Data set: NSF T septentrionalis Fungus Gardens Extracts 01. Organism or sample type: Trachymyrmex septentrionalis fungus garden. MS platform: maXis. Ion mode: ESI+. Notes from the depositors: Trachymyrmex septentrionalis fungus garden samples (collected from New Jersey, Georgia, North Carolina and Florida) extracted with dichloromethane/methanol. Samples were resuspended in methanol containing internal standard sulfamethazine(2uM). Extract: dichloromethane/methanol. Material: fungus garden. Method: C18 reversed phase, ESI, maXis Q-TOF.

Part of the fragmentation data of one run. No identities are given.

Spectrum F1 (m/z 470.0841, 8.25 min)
167.994 6
181.125 4
188.047 15
190.059 8
194.010 7
203.992 5
206.012 10
211.152 4
221.021 55
222.020 11
223.145 4
228.087 15
270.119 5
271.127 15
286.073 18
303.098 100
304.106 16
305.102 9
311.291 5
312.298 6
368.353 7
412.371 4

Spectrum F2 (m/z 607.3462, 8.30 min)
191.145 1
207.108 2
232.056 1
242.209 2
262.118 2
265.057 2
267.152 2
289.984 1
304.051 2
315.192 2
325.208 2
379.168 3
397.190 2
405.219 2
435.204 4
441.037 2
508.122 1
551.311 3
563.421 2
600.865 2
604.372 2
607.344 100

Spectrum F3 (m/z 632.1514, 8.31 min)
167.995 22
177.089 31
204.997 16
247.045 14
251.000 16
251.055 13
261.095 14
281.136 15
299.033 40
299.196 15
315.059 13
330.141 14
340.087 14
355.094 100
383.091 54
384.096 32
437.174 34
447.154 31
465.170 18
515.295 22
525.182 13
581.247 30

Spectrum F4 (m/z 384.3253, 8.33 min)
171.115 9
185.134 9
187.148 19
187.179 10
196.168 10
212.964 9
225.164 14
229.157 9
233.153 8
243.167 15
252.230 10
253.200 8
255.183 10
260.020 100
261.028 24
271.136 13
285.222 21
300.229 18
303.258 8
342.293 10
382.309 52
384.323 59

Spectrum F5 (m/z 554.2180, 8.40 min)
175.109 14
190.900 5
191.144 100
192.145 16
193.165 6
228.065 9
237.123 7
253.139 7
279.178 8
285.136 6
345.181 5
364.075 22
373.209 6
387.224 32
397.062 7
404.112 13
426.145 6
450.151 6
451.154 5
452.165 5
495.344 5
554.217 28

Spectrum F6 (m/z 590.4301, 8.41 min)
233.170 77
247.102 41
251.188 40
280.159 48
309.240 58
331.176 38
340.914 35
357.191 35
358.200 46
393.212 36
403.201 35
421.202 35
425.307 38
470.983 39
530.349 73
531.345 52
554.311 37
567.601 59
568.359 39
572.184 41
587.409 65
588.353 100

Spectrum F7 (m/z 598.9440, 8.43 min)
175.133 22
184.076 16
226.105 11
233.171 21
287.209 13
295.122 11
313.205 11
331.203 12
389.254 53
390.254 19
425.310 24
429.287 23
445.279 12
447.293 100
465.341 11
503.323 22
505.344 43
506.347 15
543.385 12
561.371 20
563.380 77
564.381 17

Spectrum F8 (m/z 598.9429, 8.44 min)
215.181 11
233.174 29
265.162 10
291.217 11
301.177 10
309.226 28
331.214 17
367.266 14
371.159 14
371.228 12
389.250 100
390.254 26
445.274 12
447.292 79
448.298 36
503.320 20
505.333 71
509.253 12
561.366 14
562.442 10
563.379 34
597.402 17

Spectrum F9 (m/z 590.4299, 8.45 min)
221.158 32
225.124 24
233.174 86
234.145 31
244.133 31
254.970 26
291.218 27
331.185 27
367.273 31
425.321 29
478.242 31
528.610 24
530.303 33
530.341 59
532.350 25
569.528 100
570.533 43
571.546 30
587.325 31
587.415 83
588.338 70
588.420 47

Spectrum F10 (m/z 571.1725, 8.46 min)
225.158 3
236.137 4
238.125 3
243.218 4
244.010 6
278.030 4
313.204 6
327.024 4
331.209 7
333.252 5
343.066 4
344.176 4
377.045 18
399.026 38
400.032 10
401.025 5
403.083 3
404.185 34
405.191 8
528.351 4
569.535 35
571.172 100

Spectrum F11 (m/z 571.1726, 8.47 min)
232.039 5
244.012 10
299.160 6
309.131 6
331.219 23
344.328 5
377.048 20
379.049 6
381.281 6
388.146 5
399.024 44
400.031 6
401.028 7
404.187 41
405.198 18
406.192 13
488.013 6
517.313 6
551.528 6
552.515 6
569.530 30
571.173 100

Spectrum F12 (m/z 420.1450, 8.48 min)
167.994 30
169.099 7
183.078 8
188.049 8
192.151 10
208.024 8
211.153 7
224.129 8
237.124 18
239.140 18
253.156 86
254.161 22
260.020 48
262.017 7
289.187 8
316.081 76
317.094 12
342.096 7
364.081 100
364.229 7
365.085 44
373.193 10

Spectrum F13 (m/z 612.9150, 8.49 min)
233.177 8
250.142 3
262.145 3
295.208 3
303.192 3
311.297 4
319.175 3
329.186 3
331.206 8
351.301 4
389.246 12
391.251 3
447.241 3
447.285 8
505.332 7
561.359 4
563.382 10
592.238 3
599.466 3
604.405 6
609.154 3
612.912 100

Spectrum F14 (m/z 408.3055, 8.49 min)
167.994 21
183.114 12
199.106 23
199.139 12
200.109 19
200.160 15
207.154 14
216.139 26
217.146 16
250.179 17
256.162 12
283.272 17
284.264 13
294.188 17
311.168 14
326.116 15
328.087 15
362.245 100
363.249 19
364.249 15
406.274 17
406.312 46

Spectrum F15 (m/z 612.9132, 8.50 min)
241.197 7
308.147 5
310.313 6
313.197 11
331.207 8
332.223 7
355.068 8
378.326 5
390.253 6
445.279 6
447.290 18
448.297 7
450.119 7
505.335 7
540.308 5
562.382 5
563.375 9
564.373 7
588.022 5
609.335 5
611.344 5
612.914 100

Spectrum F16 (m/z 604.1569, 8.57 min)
176.105 11
193.066 6
228.083 14
256.172 19
270.188 17
299.033 24
300.029 12
301.023 8
321.214 6
328.082 20
339.221 41
340.229 9
355.096 11
357.233 19
381.112 18
404.184 6
405.197 10
423.230 7
437.171 100
438.174 31
439.168 17
601.403 9

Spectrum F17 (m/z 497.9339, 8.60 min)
168.987 14
191.139 13
199.962 11
211.145 10
217.126 12
221.079 10
237.117 11
272.975 24
295.199 10
297.078 12
298.979 16
299.316 11
311.315 12
329.773 11
330.949 100
331.953 84
332.944 32
333.948 31
343.222 11
364.909 11
439.096 10
483.351 13

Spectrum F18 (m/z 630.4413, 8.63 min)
223.070 17
225.055 17
273.162 34
309.224 23
327.228 17
331.210 35
356.078 25
369.151 17
389.251 68
407.303 22
425.312 41
447.293 100
448.299 70
463.293 18
503.315 23
505.335 56
506.339 26
562.376 17
563.377 80
564.384 20
621.417 48
622.415 30

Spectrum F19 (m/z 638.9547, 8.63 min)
233.172 15
234.178 17
291.219 18
331.208 24
333.286 11
347.246 12
349.260 15
351.301 24
389.250 62
390.264 13
447.291 100
448.304 18
503.321 16
505.337 25
545.362 12
546.959 11
563.378 28
581.248 14
619.395 16
621.418 30
635.362 12
636.073 11

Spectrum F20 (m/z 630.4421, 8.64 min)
233.176 29
313.214 13
331.206 19
344.174 12
357.233 13
361.181 12
367.267 14
389.246 100
422.261 17
445.278 12
447.293 95
448.306 24
449.295 18
483.356 24
505.340 56
506.336 29
563.383 43
564.378 17
572.389 25
607.354 14
621.411 36
628.594 12

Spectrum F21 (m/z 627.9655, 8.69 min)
233.171 25
234.113 15
266.177 15
308.153 15
323.277 14
331.210 32
331.290 14
332.208 18
367.268 23
387.232 12
389.253 92
447.291 100
448.294 30
503.315 14
505.336 62
506.336 19
545.361 18
561.373 12
563.388 32
603.400 13
619.412 19
621.415 36

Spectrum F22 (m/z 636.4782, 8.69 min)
197.112 22
231.172 19
233.173 52
234.185 32
309.275 21
311.295 47
313.198 23
320.735 24
331.211 65
389.250 50
425.309 39
426.329 23
430.298 20
447.293 100
448.295 29
503.309 28
505.338 66
519.184 21
563.381 52
564.369 34
621.411 57
634.426 38

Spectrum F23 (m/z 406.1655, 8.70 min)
167.994 24
168.994 2
173.059 2
183.118 13
185.129 2
197.134 6
223.061 2
232.168 3
239.180 100
240.180 22
294.099 2
360.330 2
406.165 5

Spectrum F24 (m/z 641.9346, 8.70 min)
233.173 4
305.158 4
306.158 3
311.298 5
351.300 10
369.308 7
371.237 9
387.245 5
388.238 5
389.251 12
429.280 3
447.297 19
449.302 4
505.336 7
506.339 4
561.358 4
563.370 9
564.383 5
582.338 3
621.417 4
623.431 4
641.936 100

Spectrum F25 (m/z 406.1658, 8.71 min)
167.995 33
169.120 4
169.990 9
170.019 3
170.992 4
173.043 5
183.117 34
185.138 3
197.121 4
200.006 3
210.142 3
211.980 4
224.157 3
239.180 100
240.182 24
241.191 3
257.218 2
265.022 4
274.184 3
277.122 3
332.296 3
349.202 3

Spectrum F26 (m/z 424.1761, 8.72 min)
167.995 23
168.999 3
169.991 3
183.117 22
197.135 4
224.156 3
239.179 100
240.185 13
281.020 5
282.027 3
372.173 2
406.167 2
422.303 21

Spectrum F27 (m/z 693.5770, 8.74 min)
238.228 10
239.237 14
249.111 9
263.236 14
311.257 10
377.317 97
378.303 50
379.301 23
391.295 12
392.295 10
395.329 74
396.338 22
549.490 100
550.488 88
551.503 51
576.472 22
673.514 9
689.536 17
690.548 45
691.316 32
691.555 52
693.576 80

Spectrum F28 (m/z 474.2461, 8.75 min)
173.136 17
175.120 7
179.091 5
191.117 9
191.143 100
192.146 18
205.107 6
211.112 8
225.124 18
227.125 5
250.070 5
268.078 13
284.115 7
318.148 5
324.135 10
336.142 5
393.041 6
418.182 89
419.188 34
440.339 5
471.317 5
474.247 81

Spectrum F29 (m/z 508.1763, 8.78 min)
179.087 12
181.098 10
224.238 13
233.111 100
237.126 38
260.017 13
285.121 24
286.138 27
295.055 12
301.047 12
311.248 11
316.111 12
341.189 40
363.173 11
377.184 15
404.115 35
449.237 11
452.111 13
481.529 13
490.205 11
491.277 12
508.179 22

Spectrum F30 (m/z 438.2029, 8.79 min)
167.985 5
171.106 5
188.128 6
190.146 21
191.148 8
205.166 5
209.137 6
215.145 8
221.105 6
223.869 4
229.171 13
241.195 5
243.180 7
270.205 5
272.224 100
273.230 13
274.045 6
274.236 8
296.144 5
303.191 9
304.209 4
405.227 15

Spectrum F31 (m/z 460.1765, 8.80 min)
181.104 3
195.080 2
209.133 18
210.134 6
215.142 5
222.103 14
237.128 100
238.131 20
239.132 3
279.176 2
293.189 28
294.192 9
300.049 5
356.114 36
357.121 5
358.119 2
404.113 3
457.301 2
458.468 4
460.176 8

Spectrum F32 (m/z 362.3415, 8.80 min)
179.183 13
180.181 19
192.169 12
194.115 19
195.178 10
199.147 15
207.171 12
225.201 10
245.234 20
252.224 10
255.202 11
262.253 14
263.240 27
266.246 15
278.240 15
280.179 9
292.277 18
314.196 13
327.993 20
342.221 10
360.364 55
362.338 100

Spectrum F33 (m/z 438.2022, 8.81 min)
167.985 11
190.148 29
202.110 10
204.160 13
211.072 11
229.173 20
230.179 13
251.184 13
253.064 13
253.211 14
270.207 17
271.224 11
272.228 100
273.221 40
274.051 21
282.231 10
321.222 10
322.175 12
348.142 14
399.943 10
405.226 29
436.389 10

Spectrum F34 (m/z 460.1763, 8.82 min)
179.088 3
195.083 2
209.134 26
210.142 2
215.144 7
221.097 4
222.106 8
223.108 4
237.127 100
238.130 16
242.099 2
243.057 2
291.141 2
293.191 21
294.192 6
300.049 3
356.112 34
357.122 7
358.125 5
404.115 3
458.475 3
460.181 4

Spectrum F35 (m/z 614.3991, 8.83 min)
183.079 4
191.140 17
192.155 5
209.153 4
223.114 4
239.091 9
239.142 100
240.148 9
251.138 6
265.165 7
295.209 10
297.220 5
321.223 5
343.204 10
344.207 7
373.319 5
375.018 4
399.266 41
400.265 13
433.276 4
448.138 9
532.269 5

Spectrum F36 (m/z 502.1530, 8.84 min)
171.025 23
201.133 31
203.085 31
217.158 43
219.081 30
233.099 24
235.110 36
247.052 23
247.073 27
275.144 29
277.111 23
279.103 68
303.147 68
339.230 42
340.230 48
406.195 31
407.348 29
446.086 45
447.095 46
500.279 26
500.367 29
502.158 100

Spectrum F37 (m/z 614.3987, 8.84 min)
187.115 7
191.142 58
192.150 11
215.183 7
234.173 8
239.143 100
239.184 7
240.146 27
265.157 25
288.897 8
295.206 76
296.206 23
315.191 9
343.203 56
345.210 8
385.229 7
391.209 7
399.266 53
447.272 20
451.347 8
464.283 7
520.311 10

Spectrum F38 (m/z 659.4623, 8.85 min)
215.167 15
233.179 34
239.140 88
313.192 17
331.209 39
368.276 20
387.231 28
389.250 75
429.286 21
447.289 91
505.335 100
506.336 29
562.359 15
563.369 77
564.372 21
583.405 15
619.411 15
621.429 21
622.459 16
639.434 16
640.421 19
657.405 31

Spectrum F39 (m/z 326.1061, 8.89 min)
165.977 4
166.985 7
167.988 6
168.995 3
185.129 3
199.967 100
200.970 15
201.964 14
241.195 6
242.247 37
242.280 2
243.252 8
244.249 3

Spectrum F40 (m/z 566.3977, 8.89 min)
175.130 8
191.143 100
192.146 15
206.009 6
239.061 6
239.143 49
240.147 22
242.111 8
287.140 6
295.204 22
302.971 7
338.214 8
341.215 10
351.268 32
352.273 6
353.270 7
373.212 10
393.252 7
399.268 74
400.273 28
430.273 7
477.269 6

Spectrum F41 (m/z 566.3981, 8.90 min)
183.079 6
191.144 100
191.177 10
192.146 8
207.140 8
225.148 6
238.112 7
239.142 50
240.143 11
253.153 6
262.148 9
282.281 8
283.276 12
295.214 10
309.224 6
343.205 7
351.265 13
399.268 52
400.270 18
415.262 9
416.270 6
497.921 7

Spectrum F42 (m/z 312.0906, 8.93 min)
165.977 7
166.007 3
166.985 16
167.995 38
168.028 3
168.996 5
169.991 10
170.996 4
181.041 2
198.958 7
199.966 100
200.967 12
201.969 7
202.965 5
227.061 2
254.238 3
268.272 2
294.166 2
310.255 3
310.310 100
312.093 36

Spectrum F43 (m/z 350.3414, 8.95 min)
167.994 6
177.019 7
177.165 5
181.157 7
184.167 11
196.171 3
202.124 8
209.224 7
232.123 6
233.225 21
234.233 10
240.043 6
250.256 5
251.235 6
252.243 11
266.251 7
268.261 60
277.154 4
295.280 4
308.299 9
348.320 5
350.345 100

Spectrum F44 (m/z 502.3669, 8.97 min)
175.108 16
197.136 17
201.174 14
231.180 41
251.047 100
253.051 21
265.182 21
273.088 17
293.154 14
295.212 24
299.190 13
301.225 13
302.290 21
314.261 16
330.109 12
335.206 14
346.243 13
431.216 14
435.316 14
436.315 23
437.347 13
455.299 13

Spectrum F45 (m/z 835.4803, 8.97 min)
268.018 1
276.982 1
277.913 1
306.194 1
318.086 1
398.227 1
423.864 1
479.287 1
492.166 1
525.293 1
607.311 1
642.382 1
667.568 2
668.562 1
689.559 2
690.569 1
692.551 1
735.567 1
804.478 1
815.460 1
832.513 2
835.481 100

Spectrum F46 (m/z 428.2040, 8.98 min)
179.089 11
198.049 20
203.075 17
208.989 12
213.109 16
219.112 14
221.131 100
222.130 13
227.146 11
234.150 12
235.109 12
253.226 13
256.015 18
263.161 13
268.082 17
281.100 13
283.163 15
290.193 12
324.141 48
350.155 25
398.301 15
428.203 32

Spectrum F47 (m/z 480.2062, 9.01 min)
185.166 6
197.135 6
209.123 8
221.133 6
225.130 16
229.104 5
231.118 6
241.179 7
243.147 9
261.214 7
277.182 7
295.209 100
296.202 8
296.225 7
313.099 5
313.219 5
314.226 6
315.234 5
316.008 7
398.086 6
398.222 30
436.332 6

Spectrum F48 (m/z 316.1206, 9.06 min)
173.106 6
179.077 6
185.133 6
197.083 17
197.106 7
204.054 4
217.028 4
229.032 4
231.051 10
237.111 4
238.115 9
245.072 5
260.058 100
261.063 28
262.054 28
262.199 4
266.126 4
269.896 5
272.051 5
300.089 5
314.285 4
316.118 51

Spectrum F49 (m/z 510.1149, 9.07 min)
168.015 8
176.144 38
182.071 4
202.066 7
204.068 6
208.126 8
227.072 4
228.070 10
234.039 4
258.038 4
261.055 16
310.149 40
311.158 19
311.286 5
342.183 4
343.129 100
344.139 12
344.164 8
345.126 5
494.177 4
507.370 4
508.363 5

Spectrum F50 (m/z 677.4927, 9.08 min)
185.105 20
233.174 29
248.128 18
251.182 22
309.228 38
311.304 17
330.985 21
338.340 24
351.306 26
362.259 16
367.298 28
369.312 17
425.310 40
448.192 18
537.489 23
547.298 17
565.338 25
589.399 18
608.256 17
617.403 19
674.453 100
675.463 82

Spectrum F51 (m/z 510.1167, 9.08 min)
167.985 12
176.143 51
177.154 7
192.116 8
202.066 10
222.185 6
227.065 7
236.033 6
245.090 7
247.200 9
261.052 26
306.121 8
310.149 27
311.154 10
325.781 8
343.129 100
343.165 14
344.131 14
345.133 11
346.047 7
368.135 7
429.299 7

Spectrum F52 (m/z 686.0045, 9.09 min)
215.170 16
233.175 41
255.153 28
331.211 23
349.259 15
351.300 16
367.270 15
368.276 15
371.243 22
389.256 50
447.292 100
505.335 49
506.341 18
545.361 13
549.483 55
561.360 16
563.376 37
603.403 14
621.413 42
622.411 16
677.444 13
678.445 16

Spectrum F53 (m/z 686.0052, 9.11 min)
197.113 22
233.182 55
291.217 39
309.222 21
349.271 23
351.302 26
361.321 19
389.250 100
391.282 20
429.286 32
445.271 20
447.287 57
487.325 24
503.316 20
505.340 51
533.349 25
549.480 44
563.375 67
575.470 17
621.413 64
679.463 43
682.595 22

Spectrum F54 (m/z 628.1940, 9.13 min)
223.063 42
224.069 17
225.043 40
226.040 15
228.024 14
267.002 20
280.143 11
281.053 22
285.008 36
286.007 16
299.060 100
300.059 22
301.059 11
303.012 12
306.279 12
355.071 70
356.073 19
359.026 21
372.106 12
374.081 10
463.303 14
464.300 12

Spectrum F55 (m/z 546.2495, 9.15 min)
175.113 3
191.142 3
222.113 3
231.173 100
232.179 12
293.173 4
434.249 2
490.190 8
491.184 4
534.349 2
546.246 27

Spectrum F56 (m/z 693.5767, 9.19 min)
263.235 19
280.259 6
335.296 7
359.309 20
360.316 10
377.316 100
378.299 90
379.296 23
380.314 7
395.327 94
396.328 25
413.333 17
447.288 6
549.485 45
550.488 18
551.495 19
552.517 11
575.505 8
576.469 11
690.543 19
691.559 9
693.578 47

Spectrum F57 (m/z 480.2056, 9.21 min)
179.089 35
199.114 21
199.965 79
213.131 16
235.146 14
257.162 18
277.197 24
278.150 14
278.199 14
279.235 27
295.211 100
296.211 52
313.217 84
314.219 19
317.087 22
364.366 17
365.193 14
421.161 15
477.212 50
477.324 16
478.214 17
478.326 23

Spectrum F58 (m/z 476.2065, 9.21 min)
197.096 10
199.960 12
225.132 10
239.140 28
260.016 31
268.029 12
286.032 17
287.036 14
309.227 14
313.217 12
316.083 17
317.089 31
332.193 11
338.185 15
364.082 36
364.135 10
364.358 13
393.047 11
395.110 11
420.146 49
421.148 20
476.208 100

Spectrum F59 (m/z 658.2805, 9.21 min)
225.126 9
237.132 14
239.142 22
253.145 8
279.173 11
281.161 20
295.206 100
296.204 17
339.228 7
364.083 12
369.247 7
404.111 34
413.252 18
465.338 8
491.288 15
492.300 9
554.208 8
568.461 9
578.453 21
599.450 8
602.231 10
658.279 89

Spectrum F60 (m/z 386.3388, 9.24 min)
182.156 11
203.180 9
208.181 10
217.142 15
224.195 13
247.241 7
248.231 5
260.019 11
269.219 8
271.247 36
281.271 11
283.041 6
292.263 9
304.262 16
304.312 7
308.301 13
311.301 11
321.119 8
384.327 43
386.335 100

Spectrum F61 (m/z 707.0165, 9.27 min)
233.175 19
235.177 9
239.144 9
240.094 10
251.204 9
268.117 12
340.344 9
364.355 75
365.364 100
366.373 32
369.103 9
395.329 19
541.394 15
547.283 18
549.483 19
558.375 9
560.400 24
563.500 90
564.504 60
565.509 24
566.519 14
597.392 9

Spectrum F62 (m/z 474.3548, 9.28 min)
169.131 6
170.056 5
183.119 4
186.127 5
190.123 4
195.061 4
197.081 8
197.150 4
207.018 5
250.105 16
271.243 5
309.236 4
311.009 4
337.181 4
362.230 82
363.239 16
364.232 8
365.089 4
385.125 4
404.220 4
414.306 4
474.354 100

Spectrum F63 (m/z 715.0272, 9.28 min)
195.003 3
233.177 9
237.220 5
265.248 4
389.251 9
407.297 3
417.233 3
425.308 7
447.296 12
483.348 4
505.339 10
563.375 8
572.478 4
575.501 100
576.505 28
577.518 57
578.526 9
621.420 5
622.436 3
677.429 3
679.460 7
680.455 3
